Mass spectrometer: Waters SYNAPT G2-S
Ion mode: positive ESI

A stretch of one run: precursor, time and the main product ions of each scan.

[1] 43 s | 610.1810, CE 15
m/z,интенсивность
147.0673,2968
221.0841,8612
221.0891,3049
266.9982,9652
281.0533,5995
282.0501,3796
355.0676,9999
355.0764,4167
357.0629,4306
400.9838,6933

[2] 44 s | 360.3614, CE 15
m/z,интенсивность
119.0837,897
121.0249,927
238.8546,596
259.2813,773
268.2986,9999
269.3024,2318
279.7682,773
327.3116,773
337.2021,3774
360.3601,7851

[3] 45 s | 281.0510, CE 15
m/z,интенсивность
144.0714,4658
147.0903,3635
179.1210,4204
222.9396,8959
250.9707,9999
262.0785,3408
262.1764,4545
263.1756,3750
264.1963,4772
265.0146,5590

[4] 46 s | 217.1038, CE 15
m/z,интенсивность
105.0748,4870
145.0833,9999
156.0724,5839
159.0797,9228
163.1258,5126
174.1784,8202
188.0052,5898
191.0572,9730
202.0993,5898
203.1379,5126

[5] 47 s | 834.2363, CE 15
m/z,интенсивность
147.0663,2946
221.0845,5175
266.9987,4165
281.0517,7758
282.0499,4011
283.0494,3156
341.0147,3137
355.0694,9999
356.0700,9740
357.0667,5576

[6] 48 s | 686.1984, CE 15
m/z,интенсивность
207.0302,4443
208.0337,2272
221.0836,3435
281.0470,2081
341.0181,9999
342.0152,7719
343.0140,7157
355.0678,2137
430.0866,4106
686.1977,3330

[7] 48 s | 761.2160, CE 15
m/z,интенсивность
147.0655,4362
207.0328,4140
221.0868,3884
281.0490,9999
282.0535,7284
283.0482,7655
341.0164,3903
343.0160,4392
355.0699,3989
505.1049,3444

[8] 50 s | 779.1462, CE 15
m/z,интенсивность
112.9392,695
188.1080,502
227.2026,1139
299.2557,521
535.4659,598
551.5096,560
596.6019,579
752.5536,598
779.1429,9999
779.1553,2815

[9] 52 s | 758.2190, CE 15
m/z,интенсивность
147.0651,2754
221.0846,2536
281.0501,9999
282.0492,1792
326.9666,1698
341.0164,4289
342.0179,2033
355.0708,1684
415.0353,2247
429.0872,2329

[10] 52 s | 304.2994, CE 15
m/z,интенсивность
212.2375,8100
213.2365,1257
227.8363,2514
248.9920,725
262.1732,1045
262.1833,1454
267.0016,1210
268.0045,773
272.1614,806
304.2978,9999

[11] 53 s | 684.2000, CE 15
m/z,интенсивность
147.0660,2300
207.0334,2780
221.0849,5385
266.9989,2245
281.0501,2369
341.0166,9999
342.0237,2254
355.0690,3962
429.0863,6264
430.0865,2512

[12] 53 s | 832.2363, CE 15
m/z,интенсивность
207.0337,1615
221.0851,4394
266.9985,2798
281.0511,5615
282.0521,2063
341.0175,2383
355.0682,9999
356.0672,3635
429.0871,1144
832.2396,1166

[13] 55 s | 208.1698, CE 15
m/z,интенсивность
162.0922,1979
163.0971,1091
176.1060,3047
178.1189,1423
178.1250,5126
192.1385,9999
193.1420,3274
193.1470,2971
208.1667,3276
208.1722,6059

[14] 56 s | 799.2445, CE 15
m/z,интенсивность
114.8951,9193
132.0832,9999
233.8286,8388
355.1535,9516
355.8785,8710
552.4948,9193
597.5768,6611
665.2526,8066
704.0840,7255
757.2375,8710

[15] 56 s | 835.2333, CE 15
m/z,интенсивность
221.0833,6659
266.9995,3911
281.0515,9408
282.0503,4628
283.0523,5590
355.0665,5820
356.0705,8139
357.0647,9999
415.0352,3108
835.2423,3274

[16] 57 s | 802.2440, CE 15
m/z,интенсивность
127.8936,6352
176.8742,5947
399.3317,4729
442.3329,9999
470.7251,5268
484.8252,9052
499.9731,4865
616.0828,9862
671.7896,6484
690.8578,7431

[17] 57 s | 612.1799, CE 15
m/z,интенсивность
222.0841,2235
223.0819,3037
267.0004,6391
268.9948,2690
269.0004,3069
281.0481,6601
355.0669,9999
356.0728,8305
357.0656,2756
358.0676,3110

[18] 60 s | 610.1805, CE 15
m/z,интенсивность
147.0657,1357
221.0848,4177
266.9977,4177
267.9977,1216
281.0513,4099
282.0504,1265
355.0692,9999
356.0734,4941
357.0663,1691
400.9854,1858

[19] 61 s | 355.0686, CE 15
m/z,интенсивность
172.1064,2126
189.0955,2798
243.1737,2517
250.9689,4924
251.9672,2685
252.9669,2517
267.0015,5039
268.0004,5541
310.9688,2350
324.9854,9999

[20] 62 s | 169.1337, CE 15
m/z,интенсивность
110.0943,4628
153.0679,3703
155.0872,9999
169.1322,8149

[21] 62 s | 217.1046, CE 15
m/z,интенсивность
129.0629,5200
129.0687,3801
135.0435,3501
146.0999,9999
177.0457,3999
186.0932,4462
191.1570,5497
201.1073,6000
217.1030,9999

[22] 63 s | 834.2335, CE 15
m/z,интенсивность
147.0676,4965
221.0871,4733
266.9987,6616
281.0505,9999
282.0511,7109
283.0486,3318
355.0626,5024
355.0714,7826
356.0671,8339
357.0675,4697

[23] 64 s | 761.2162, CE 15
m/z,интенсивность
147.0668,3479
221.0804,2998
222.0848,2461
281.0499,9999
282.0493,4536
283.0496,6186
328.9617,2783
341.0158,4213
343.0124,4816
761.2191,2636

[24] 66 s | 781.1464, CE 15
m/z,интенсивность
229.0696,2639
264.2340,1039
285.1779,2357
430.0917,842
433.2771,1488
527.4655,814
583.4294,1011
598.7801,1909
717.8485,1067
781.1459,9999

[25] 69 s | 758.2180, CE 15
m/z,интенсивность
147.0663,2527
207.0318,1897
221.0850,3542
281.0504,9999
282.0519,2746
341.0169,4729
342.0154,1549
355.0694,1965
429.0889,1997
758.2167,1764

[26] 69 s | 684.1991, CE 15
m/z,интенсивность
207.0324,3794
221.0830,4165
281.0515,2337
339.2874,3464
341.0181,9999
342.0177,3366
343.0125,2003
355.0690,4023
429.0894,5444
430.0864,2120

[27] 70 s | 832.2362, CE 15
m/z,интенсивность
207.0321,2325
221.0838,6542
267.0037,1308
281.0507,7734
282.0474,1202
341.0182,3379
355.0696,9999
356.0697,2807
415.0351,1604
832.2347,2004

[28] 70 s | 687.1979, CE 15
m/z,интенсивность
147.0652,2828
207.0335,2897
268.9970,3519
339.2865,3640
340.2893,3067
342.0163,3471
343.0128,9999
431.0872,3271
685.4211,3696
685.4371,3200

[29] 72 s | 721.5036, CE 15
m/z,интенсивность
313.2736,715
391.9787,434
423.3039,740
439.2009,610
449.3250,425
495.2765,420
601.5074,435
602.5195,565
603.5323,1615
721.5021,9999

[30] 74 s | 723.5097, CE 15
m/z,интенсивность
202.1085,708
210.0885,513
281.0518,991
423.3049,549
424.3175,492
641.6819,478
685.4324,9999
686.4448,1376
686.5317,465
723.5071,925

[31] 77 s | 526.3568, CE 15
m/z,интенсивность
101.0963,4274
133.0880,6376
159.0680,7031
177.1124,3896
189.1475,5380
259.1546,3940
291.1434,3884
327.1959,4609
347.2033,9706
526.3579,9999

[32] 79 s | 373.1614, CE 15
m/z,интенсивность
125.0707,3559
209.1254,2714
209.1315,2894
210.1150,2980
275.1790,5801
292.2000,5003
293.1803,3234
293.1886,5905
302.1820,9999
302.1911,2901

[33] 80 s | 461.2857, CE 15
m/z,интенсивность
165.0488,111
461.2857,9999

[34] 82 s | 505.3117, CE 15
m/z,интенсивность
505.3116,9999

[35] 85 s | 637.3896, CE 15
m/z,интенсивность
636.3867,90
636.4243,68
637.3898,9999

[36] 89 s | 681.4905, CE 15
m/z,интенсивность
133.0862,3042
147.0667,1192
207.0323,1662
221.0834,3517
266.9976,2934
281.0507,2875
341.0161,9999
355.0702,5002
429.0853,5619
681.4910,1592

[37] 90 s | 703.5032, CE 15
m/z,интенсивность
102.0695,1935
113.0582,1694
117.0906,2598
133.0768,2933
133.0863,9999
177.1144,3061
283.2651,1651
694.9885,5644
695.4955,4603
703.5055,4435

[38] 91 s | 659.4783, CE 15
m/z,интенсивность
102.0654,2186
133.0764,3762
133.0892,2092
177.1157,3408
283.2601,2025
383.1333,2284
383.1423,2217
439.2073,3161
495.2664,9999
551.3314,2439

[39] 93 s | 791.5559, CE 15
m/z,интенсивность
133.0853,2498
177.1138,1015
184.0746,2447
601.5173,2154
602.5182,1116
603.5348,4071
604.5351,1654
783.0432,1483
783.5443,2622
791.5542,9999

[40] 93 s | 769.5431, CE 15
m/z,интенсивность
133.0852,2587
177.1131,2283
184.0723,2377
195.0033,6843
578.5181,2507
579.5250,4500
580.5270,2113
599.5031,2431
761.5287,1633
769.5438,9999

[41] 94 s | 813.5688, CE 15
m/z,интенсивность
124.9996,694
133.0862,638
177.1116,217
184.0736,9999
185.0763,1753
186.0772,684
805.0449,373
805.5635,243
811.5974,247
813.5690,2834

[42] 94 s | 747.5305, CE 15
m/z,интенсивность
133.9536,1200
184.0730,884
575.5001,5947
576.4958,1000
576.5074,1761
577.5174,9999
578.5065,582
578.5189,1792
578.5316,583
747.5389,792

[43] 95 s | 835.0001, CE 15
m/z,интенсивность
125.0003,578
184.0734,9999
185.0769,817

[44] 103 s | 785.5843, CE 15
m/z,интенсивность
125.0004,590
184.0735,9999
185.0769,706
785.5844,704

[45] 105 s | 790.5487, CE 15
m/z,интенсивность
125.0002,693
184.0736,9999
185.0768,639
649.5173,1556
650.5204,806
651.5298,742
652.5342,217
756.5487,520
757.5522,272
772.5457,346

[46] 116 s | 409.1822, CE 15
m/z,интенсивность
156.0954,95
163.1004,106
172.8786,101
189.1614,120
248.1035,140
277.7868,109
302.9966,109
312.1961,260
377.4243,120
409.1827,9999

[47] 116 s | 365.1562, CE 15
m/z,интенсивность
102.9226,2207
145.0315,791
156.0860,549
162.1092,715
235.0296,536
254.0727,2143
309.2802,752
324.9871,1250
365.1540,9999
365.1605,5414

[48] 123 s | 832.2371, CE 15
m/z,интенсивность
125.0005,691
184.0734,9999
185.0762,487
207.0338,490
221.0851,945
266.9975,706
281.0511,1393
341.0179,648
355.0678,2023
356.0716,705

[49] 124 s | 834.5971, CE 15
m/z,интенсивность
184.0740,9999
221.0847,670
281.0497,1197
282.0506,649
341.0149,621
355.0678,1562
356.0677,800
357.0675,1017
834.5872,1178
834.6081,702

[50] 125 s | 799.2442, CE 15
m/z,интенсивность
184.0738,9999
439.2259,1114
505.4413,1036
519.1686,738
532.3792,769
592.2111,973
739.4598,2705
739.4840,748
741.4524,1554
797.5977,754

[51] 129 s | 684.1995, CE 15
m/z,интенсивность
147.0661,2345
207.0340,3703
221.0842,3906
267.0003,2352
281.0516,2459
341.0189,9999
342.0201,3452
343.0188,2549
355.0708,4721
429.0886,6913

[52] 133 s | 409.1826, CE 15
m/z,интенсивность
103.0563,174
152.1029,267
221.1095,191
244.0509,256
244.0569,192
281.9865,229
318.0219,300
365.2741,191
378.2487,196
409.1817,9999

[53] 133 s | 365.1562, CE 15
m/z,интенсивность
132.0694,931
155.1101,931
173.0654,644
177.1373,601
189.0514,945
203.0590,659
241.1231,859
324.9893,837
326.9631,4282
365.1555,9999

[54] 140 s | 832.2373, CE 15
m/z,интенсивность
124.9996,685
184.0734,9999
185.0762,655
221.0847,1041
266.9975,918
281.0512,1612
341.0172,703
355.0692,1649
356.0688,701
357.0652,485

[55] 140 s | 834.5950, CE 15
m/z,интенсивность
125.0014,801
184.0735,9999
185.0767,751
221.0852,918
266.9987,710
281.0500,1337
355.0681,1406
356.0698,1306
357.0713,608
834.5947,1919

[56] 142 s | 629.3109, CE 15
m/z,интенсивность
203.0632,62
281.0569,95
283.2172,55
357.0650,99
367.9371,64
376.2701,58
491.3221,92
497.0526,72
544.0314,72
629.3116,9999

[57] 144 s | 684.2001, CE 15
m/z,интенсивность
207.0306,1693
221.0842,3266
266.9973,2256
281.0508,3230
341.0166,9999
342.0162,3117
355.0684,2700
400.9855,1496
429.0858,4978
430.0892,2008

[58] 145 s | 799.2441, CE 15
m/z,интенсивность
104.1088,531
116.9919,1335
125.0020,804
184.0735,9999
286.9853,454
587.9478,514
739.4632,1442
761.2233,659
797.5178,528
797.5377,486

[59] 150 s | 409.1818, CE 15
m/z,интенсивность
148.9555,530
158.1005,289
159.7971,347
171.1845,289
199.1693,299
239.1047,289
284.1995,492
287.1812,588
319.1229,318
409.1804,9999

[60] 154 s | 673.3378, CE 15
m/z,интенсивность
138.1352,142
184.0734,1068
227.2007,148
264.2689,151
354.8634,175
502.1174,183
548.4489,139
576.2364,157
619.2772,201
673.3369,9999

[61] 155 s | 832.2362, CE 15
m/z,интенсивность
184.0735,9999
207.0316,939
221.0839,2467
222.0861,888
266.9984,1118
281.0499,3000
282.0502,851
341.0163,899
355.0687,3845
356.0720,1290

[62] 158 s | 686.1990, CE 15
m/z,интенсивность
184.0732,3420
207.0325,4389
221.0831,4472
341.0183,7255
341.0244,3064
342.0195,9999
343.0153,7079
355.0700,4475
357.0667,3154
430.0865,2846

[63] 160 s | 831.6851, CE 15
m/z,интенсивность
184.0743,9999
207.0330,774
221.0840,1976
267.0011,865
281.0507,3115
282.0526,1094
341.0191,1060
355.0694,5312
356.0685,1081
400.9839,861

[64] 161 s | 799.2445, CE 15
m/z,интенсивность
125.0002,1139
184.0745,9999
382.0342,722
420.2721,818
524.1849,787
536.4906,899
592.2070,1147
669.6108,947
734.1059,835
741.4612,722

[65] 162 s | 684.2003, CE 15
m/z,интенсивность
207.0329,6103
221.0846,5229
267.0003,2425
281.0501,2435
341.0173,9999
342.0176,3244
355.0695,4047
400.9810,2267
429.0873,5649
430.0874,2761

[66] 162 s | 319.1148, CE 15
m/z,интенсивность
187.0770,1506
192.0979,1983
194.1033,1330
209.1316,1330
225.0462,2134
281.0507,2937
303.1428,2259
304.1415,1406
305.1857,1858
319.1131,9999

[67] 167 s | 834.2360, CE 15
m/z,интенсивность
184.0735,9999
185.0783,2376
221.0847,1594
266.9988,1920
281.0497,3039
283.0476,1759
341.0184,1719
355.0680,4323
356.0680,2309
357.0646,3195

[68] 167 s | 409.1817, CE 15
m/z,интенсивность
134.0673,519
168.1017,432
184.0873,591
201.0448,418
240.1772,605
242.1593,360
291.2101,461
310.8893,403
319.2106,504
409.1815,9999

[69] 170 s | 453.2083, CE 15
m/z,интенсивность
120.0816,330
141.0549,318
206.9920,277
229.1110,218
278.1171,300
278.7344,494
312.8956,353
313.2738,1025
413.0789,241
453.2081,9999

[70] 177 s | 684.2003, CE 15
m/z,интенсивность
147.0648,1857
207.0337,2412
221.0847,4514
266.9994,2492
281.0482,2330
341.0175,9999
342.0167,2829
343.0154,3051
355.0690,3894
429.0874,3879

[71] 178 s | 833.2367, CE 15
m/z,интенсивность
147.0651,1517
184.0736,9999
221.0836,3823
266.9982,2654
281.0506,6591
341.0190,2084
355.0689,7192
356.0703,4099
357.0662,2593
415.0357,1634

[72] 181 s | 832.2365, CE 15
m/z,интенсивность
147.0662,1925
184.0732,7455
207.0318,1761
221.0844,4267
266.9982,1969
281.0510,6557
282.0515,1490
341.0162,2737
355.0690,9999
356.0692,3676

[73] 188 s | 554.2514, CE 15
m/z,интенсивность
104.1050,3472
499.2251,3521
501.2125,5441
501.2276,4226
518.2297,7501
521.2411,3420
536.2331,6403
536.2494,5390
539.2360,5003
554.2582,9999

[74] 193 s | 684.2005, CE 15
m/z,интенсивность
147.0658,2014
207.0320,2467
221.0830,3950
281.0513,2040
341.0172,9999
342.0164,3283
355.0691,2995
429.0858,5834
430.0863,1846
431.0883,1701

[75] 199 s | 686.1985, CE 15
m/z,интенсивность
147.0668,3166
221.0845,4204
222.0855,3459
267.0028,4108
341.0161,9999
342.0194,7494
343.0089,3486
343.0173,3906
430.0871,3449
431.0856,6899

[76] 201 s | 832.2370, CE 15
m/z,интенсивность
147.0653,2416
184.0737,3259
221.0837,4689
266.9981,3584
281.0506,7509
282.0520,2668
341.0169,3581
355.0700,9999
356.0699,3642
357.0647,2151

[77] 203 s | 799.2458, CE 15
m/z,интенсивность
125.9068,9999
293.0399,6840
341.0214,4736
524.4682,5473
610.7773,6103
661.6147,5366
758.6985,6840
774.1946,6630
786.3235,6630
797.4991,5263

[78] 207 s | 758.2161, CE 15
m/z,интенсивность
184.0738,8446
207.0310,2641
221.0865,1980
281.0512,9999
282.0516,3427
283.0471,1669
326.9621,1633
341.0188,4231
342.0170,1681
415.0349,1658

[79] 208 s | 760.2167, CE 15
m/z,интенсивность
147.0655,2898
184.0742,8002
221.0858,2851
222.0844,1847
281.0503,9999
282.0513,4340
283.0496,3584
341.0146,2417
343.0185,2529
355.0693,1880

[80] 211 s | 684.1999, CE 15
m/z,интенсивность
147.0654,2705
207.0324,3403
221.0840,2695
266.9984,2863
281.0494,2015
341.0175,9999
342.0176,2612
343.0143,1753
355.0682,3515
429.0875,4174

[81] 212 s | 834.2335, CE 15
m/z,интенсивность
184.0736,3659
221.0842,4104
266.9981,2468
281.0526,9999
282.0526,3349
283.0482,3286
355.0691,9101
356.0671,6879
357.0670,3466
651.5378,2827

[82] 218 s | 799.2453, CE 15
m/z,интенсивность
150.9738,6303
339.9185,6230
401.1754,9999
436.0114,6303
533.2906,5478
587.5842,8217
641.6986,5273
679.5742,6713
683.8582,5273
718.2359,8695

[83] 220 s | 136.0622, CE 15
m/z,интенсивность
103.0541,1644
107.9748,965
119.0342,4887
119.0381,2217
136.0599,9999

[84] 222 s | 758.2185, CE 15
m/z,интенсивность
147.0659,2308
184.0727,4499
207.0325,1699
221.0844,3632
281.0503,9999
282.0508,3220
341.0167,4951
342.0177,1835
415.0353,2025
429.0858,2157

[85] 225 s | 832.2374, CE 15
m/z,интенсивность
147.0654,1714
221.0842,4082
266.9997,3642
281.0511,8202
282.0514,2275
341.0152,2912
355.0690,9999
356.0690,3420
357.0698,2013
832.2368,2556

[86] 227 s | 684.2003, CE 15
m/z,интенсивность
147.0651,2469
207.0317,3078
221.0840,3525
266.9977,3486
281.0507,2676
341.0171,9999
342.0168,3335
343.0143,2406
355.0675,4794
429.0864,6118

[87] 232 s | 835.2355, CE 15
m/z,интенсивность
221.0860,5854
266.9986,5141
281.0507,8969
282.0564,3603
283.0475,4047
355.0695,9999
356.0686,5336
357.0679,8363
592.2143,5229
651.5330,7719

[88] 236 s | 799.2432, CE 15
m/z,интенсивность
184.0746,9999
244.9908,3457
261.0069,5590
537.2352,3015
539.2809,3654
554.2487,3972
592.2029,3383
637.5352,3161
727.3391,3310
743.0805,3015

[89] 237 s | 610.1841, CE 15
m/z,интенсивность
147.0656,3171
221.0856,9745
266.9989,9047
267.9992,3176
281.0491,6503
326.9651,2242
355.0674,9999
355.0743,3305
356.0710,4904
402.9804,3232

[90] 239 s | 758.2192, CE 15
m/z,интенсивность
147.0656,2519
184.0747,3413
207.0345,1734
221.0840,2805
281.0508,9999
326.9654,1665
341.0168,4404
342.0185,1684
355.0687,2138
429.0884,1961

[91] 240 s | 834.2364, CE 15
m/z,интенсивность
184.0741,4045
221.0840,6088
267.0010,3698
281.0503,9999
282.0493,3132
341.0161,3862
355.0682,8266
356.0700,7841
357.0666,5449
651.5365,3069

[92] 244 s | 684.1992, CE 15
m/z,интенсивность
147.0668,2325
207.0322,4218
221.0854,4821
266.9992,2544
281.0509,3078
341.0165,9999
342.0173,4716
343.0170,1920
355.0702,2125
429.0865,4873

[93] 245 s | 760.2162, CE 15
m/z,интенсивность
147.0674,2929
184.0739,3491
221.0839,3518
281.0507,9999
282.0500,4079
283.0493,5371
341.0183,3967
342.0188,3601
343.0179,2385
505.0999,2204

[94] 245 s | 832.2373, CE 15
m/z,интенсивность
207.0312,1498
221.0843,4106
266.9986,2649
281.0515,5883
282.0498,1517
326.9664,1599
341.0158,1838
355.0699,9999
356.0702,3159
832.2346,1588

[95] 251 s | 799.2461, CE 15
m/z,интенсивность
324.9074,6933
325.7220,7065
414.2613,6533
500.2137,8534
564.8367,7597
592.2006,9467
593.2006,7333
717.8418,6664
746.4025,9066
778.9521,9999

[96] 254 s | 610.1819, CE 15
m/z,интенсивность
147.0648,1399
221.0865,4272
266.9975,6284
281.0499,4404
283.0471,1045
355.0685,9999
356.0651,1305
356.0724,4453
400.9874,3291
415.0357,1725

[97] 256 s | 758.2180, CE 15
m/z,интенсивность
147.0649,1993
184.0731,2394
207.0322,2119
221.0838,2778
281.0504,9999
282.0518,2927
341.0164,4699
355.0690,1925
415.0386,1422
503.1055,1572

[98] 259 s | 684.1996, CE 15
m/z,интенсивность
207.0336,2927
221.0842,3484
266.9985,3083
281.0515,1844
341.0170,9999
342.0179,3508
343.0158,2475
355.0679,2959
429.0867,4389
430.0875,2088

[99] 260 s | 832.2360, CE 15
m/z,интенсивность
147.0662,2398
207.0325,2127
221.0840,5820
267.0000,3069
281.0511,8227
282.0521,1775
355.0699,9999
356.0714,2573
357.0667,1936
832.2391,2203

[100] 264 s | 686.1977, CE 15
m/z,интенсивность
221.0828,4482
266.9982,8232
281.0499,5449
341.0142,5908
341.0218,5390
342.0187,9999
343.0150,9721
355.0678,5790
356.0685,4958
431.0842,5746

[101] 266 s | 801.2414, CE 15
m/z,интенсивность
184.0742,9999
252.9138,1863
395.2840,2500
544.9618,2108
560.2616,2206
592.1936,2396
592.2097,4375
608.5916,2744
680.2667,3676
696.8856,2793

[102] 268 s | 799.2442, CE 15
m/z,интенсивность
108.9449,3496
184.0730,9999
245.1086,2798
415.2945,2727
543.2716,2798
609.2557,2727
694.1729,2866
717.3391,4196
733.0771,2937
774.6694,3776

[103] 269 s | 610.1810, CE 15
m/z,интенсивность
221.0848,7387
266.9995,5229
267.9986,1938
281.0493,3711
282.0531,1701
355.0679,9999
356.0683,2905
357.0674,1795
400.9858,1853
401.9811,1435

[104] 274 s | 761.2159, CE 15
m/z,интенсивность
147.0656,4824
184.0734,4382
207.0358,4062
281.0508,9999
282.0508,6298
283.0453,7289
341.0164,4431
342.0169,4126
343.0164,5927
417.0313,3740

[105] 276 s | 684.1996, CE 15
m/z,интенсивность
147.0666,1876
207.0313,3069
221.0834,3144
266.9995,1697
281.0507,2127
341.0168,9999
342.0152,2912
343.0136,1849
355.0678,3174
429.0869,3798

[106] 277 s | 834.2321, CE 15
m/z,интенсивность
221.0833,4121
267.9993,1738
281.0509,7729
282.0479,2534
341.0160,3247
342.0188,2673
355.0673,9999
356.0695,6215
357.0669,3506
429.0869,2189

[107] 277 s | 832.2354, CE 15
m/z,интенсивность
147.0676,1448
207.0318,1427
221.0843,5698
266.9984,2375
281.0500,6811
341.0144,1975
355.0687,9999
356.0693,3942
357.0709,1555
415.0351,1219

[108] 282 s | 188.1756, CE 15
m/z,интенсивность
100.0764,4433
115.0529,6069
117.0698,6069
122.0714,9999
143.8506,8168
146.0640,4902
150.0492,5600
151.0294,5834
162.0580,8866
163.1654,7236

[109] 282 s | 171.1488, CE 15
m/z,интенсивность
114.0555,6943
118.0414,7450
130.0687,9999
133.0121,5834
146.0592,7499
146.0808,6376
155.0411,5000
155.0583,5278
156.0628,4443
157.0920,8612

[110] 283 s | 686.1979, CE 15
m/z,интенсивность
147.0647,4572
207.0328,3506
221.0853,6303
268.9965,3769
341.0175,9999
342.0179,9252
343.0140,5390
355.0666,3452
430.0876,4743
431.0842,6196

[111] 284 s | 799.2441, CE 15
m/z,интенсивность
184.0752,9999
209.7822,3288
314.1867,3156
341.0172,3816
456.9826,3156
518.2001,5659
582.3728,8090
716.2334,3288
756.4967,4145
771.6139,3618

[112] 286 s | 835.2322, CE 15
m/z,интенсивность
221.0849,4641
223.0822,2583
281.0504,8319
342.0175,3159
343.0144,2688
355.0689,9999
356.0726,4096
357.0651,6664
358.0711,2499
429.0890,2346

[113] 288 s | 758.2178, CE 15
m/z,интенсивность
147.0667,2347
207.0324,2666
221.0846,2876
281.0501,9999
282.0509,3020
283.0474,1843
326.9637,1765
341.0144,2934
342.0202,1608
355.0673,1867

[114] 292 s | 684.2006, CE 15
m/z,интенсивность
147.0654,1902
207.0315,3037
221.0851,4206
266.9974,2042
281.0510,2981
341.0177,9999
342.0168,2815
355.0687,2678
429.0863,4682
430.0893,2658

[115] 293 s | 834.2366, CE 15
m/z,интенсивность
221.0826,4419
266.9973,2937
281.0502,7402
282.0489,3071
341.0173,3601
355.0683,9999
356.0680,4736
356.0763,3313
357.0692,5844
834.2371,2612

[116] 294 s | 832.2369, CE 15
m/z,интенсивность
147.0661,2087
207.0319,1367
221.0835,4751
267.0009,2440
281.0511,5820
282.0530,1976
341.0169,2336
355.0692,9999
356.0701,3059
357.0682,2051

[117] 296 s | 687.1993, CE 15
m/z,интенсивность
147.0662,4965
207.0329,6064
221.0841,3559
266.9992,3584
341.0182,5087
343.0147,9999
355.0690,3645
357.0699,4521
429.0845,3606
431.0846,5180

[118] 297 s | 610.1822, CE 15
m/z,интенсивность
147.0660,1527
221.0846,4931
266.9975,8207
267.9987,2575
281.0515,8271
355.0688,9999
356.0715,6747
357.0618,1753
400.9841,3003
415.0341,1767
